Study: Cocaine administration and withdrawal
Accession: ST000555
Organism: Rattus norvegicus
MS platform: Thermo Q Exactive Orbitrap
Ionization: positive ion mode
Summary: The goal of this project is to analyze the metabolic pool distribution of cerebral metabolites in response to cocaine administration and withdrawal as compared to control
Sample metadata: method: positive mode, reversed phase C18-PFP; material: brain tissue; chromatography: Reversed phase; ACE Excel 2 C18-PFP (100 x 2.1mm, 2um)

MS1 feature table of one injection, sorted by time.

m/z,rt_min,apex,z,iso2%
208.7,6.00,2.8e5,1,-
332.7,6.00,1.8e5,1,28
161.0,6.00,1.7e5,-,-
256.8,6.00,1.6e5,1,21
87.2,6.12,3.3e5,-,-
186.9,6.20,1.8e5,-,-
608.3,6.20,1.7e5,-,-
282.7,6.20,1.7e5,1,14
638.2,6.21,2.3e5,1,16
642.1,6.22,1.8e5,-,-
139.1,6.25,2.7e5,-,-
198.8,6.25,2.0e5,-,-
181.0,6.26,3.5e5,-,-
182.0,6.28,2.7e5,-,-
180.3,6.28,1.8e5,-,-
145.2,6.28,4.2e5,-,-
125.1,6.28,2.5e5,-,-
195.8,6.30,9.5e5,-,-
96.8,6.37,4.8e5,1,-
195.2,6.38,2.2e5,-,-
